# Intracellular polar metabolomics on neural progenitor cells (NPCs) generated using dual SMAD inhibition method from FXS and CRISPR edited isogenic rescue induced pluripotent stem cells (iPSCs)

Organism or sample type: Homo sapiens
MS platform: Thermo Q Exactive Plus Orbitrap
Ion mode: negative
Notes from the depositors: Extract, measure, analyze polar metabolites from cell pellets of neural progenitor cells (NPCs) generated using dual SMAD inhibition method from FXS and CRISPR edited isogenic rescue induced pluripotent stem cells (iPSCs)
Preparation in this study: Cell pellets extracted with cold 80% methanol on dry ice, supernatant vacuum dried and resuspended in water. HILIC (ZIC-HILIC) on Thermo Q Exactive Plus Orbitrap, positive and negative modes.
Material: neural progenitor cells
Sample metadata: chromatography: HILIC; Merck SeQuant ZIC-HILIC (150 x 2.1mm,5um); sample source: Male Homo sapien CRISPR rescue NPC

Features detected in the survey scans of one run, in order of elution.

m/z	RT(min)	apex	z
178.072	5.04	9.2e4	-
74.023	5.06	7.3e5	-
173.957	5.06	6.7e5	1
199.037	5.06	5.7e5	-
170.996	5.06	5.6e5	-
116.927	5.06	4.8e5	-
292.892	5.06	4.3e5	-
89.019	5.06	4.3e5	-
152.001	5.06	3.3e5	-
155.035	5.06	2.2e5	-
233.924	5.06	2.1e5	-
191.019	5.06	1.6e5	-
226.073	5.06	1.6e5	-
412.005	5.06	1.4e5	1
215.056	5.06	9.7e4	-
170.081	5.06	8.8e4	-
136.014	5.06	8.6e4	-
234.932	5.06	8.2e4	-
175.024	5.06	7.9e4	-
180.041	5.06	7.4e4	-
310.902	5.08	3.1e5	-
334.027	5.08	1.7e5	-
140.071	5.08	1.0e5	-
123.901	5.11	6.7e5	-
293.176	5.11	4.0e5	-
135.970	5.11	3.8e5	-
72.992	5.11	3.2e5	-
90.970	5.11	2.9e5	-
130.929	5.11	1.8e5	-
136.990	5.11	1.6e5	-
100.984	5.11	1.5e5	-
79.956	5.11	1.5e5	-
133.991	5.11	1.2e5	-
109.028	5.11	1.1e5	-
221.082	5.11	9.6e4	-
406.903	5.13	2.1e5	1
269.979	5.13	2.0e5	-
140.967	5.13	1.1e5	-
93.044	5.13	1.0e5	-
270.976	5.14	7.7e5	-
335.989	5.14	1.8e5	1
162.022	5.16	6.4e5	-
288.986	5.16	4.9e5	-
174.954	5.16	4.5e5	-
191.049	5.16	3.4e5	-
251.071	5.16	3.0e5	-
151.062	5.16	1.7e5	-
192.997	5.16	1.6e5	-
140.045	5.16	1.6e5	-
287.990	5.16	1.3e5	-
177.041	5.16	1.3e5	-
217.035	5.16	1.3e5	-
127.039	5.16	1.2e5	-
95.060	5.16	1.2e5	-
118.003	5.16	1.2e5	-
293.891	5.16	1.2e5	-
298.990	5.16	1.0e5	-
172.051	5.16	9.7e4	-
188.093	5.16	9.5e4	-
123.030	5.16	8.5e4	-
271.975	5.16	8.4e4	1
96.976	5.18	6.5e5	-
71.012	5.18	4.7e5	-
226.083	5.18	3.8e5	1
194.939	5.18	1.9e5	-
144.019	5.18	8.4e4	-
171.077	5.18	7.9e4	-
320.011	5.18	7.4e4	-
95.979	5.20	7.6e5	-
101.023	5.20	7.2e5	-
129.018	5.20	3.8e5	-
94.992	5.20	1.5e5	-
171.102	5.20	1.2e5	-
99.044	5.20	1.2e5	-
137.071	5.20	8.7e4	-
88.996	5.23	5.0e5	-
112.984	5.23	4.7e5	-
304.053	5.23	1.7e5	1
215.093	5.23	1.1e5	-
269.116	5.23	1.0e5	-
113.071	5.23	8.5e4	-
149.993	5.23	7.6e4	-
136.050	5.25	6.0e5	-
76.003	5.25	2.1e5	-
155.035	5.25	1.7e5	-
205.072	5.25	1.2e5	-
170.046	5.25	1.0e5	-
98.034	5.25	9.3e4	-
79.029	5.25	9.2e4	-
114.935	5.25	8.3e4	-
201.089	5.25	7.5e4	-
149.035	5.25	7.4e4	-
150.066	5.27	4.8e5	-
314.931	5.27	1.1e5	-
96.044	5.27	8.7e4	-
121.003	5.27	8.1e4	-
313.931	5.30	7.5e5	-
103.039	5.30	5.9e5	-
391.909	5.30	1.4e5	1
146.024	5.30	1.1e5	-
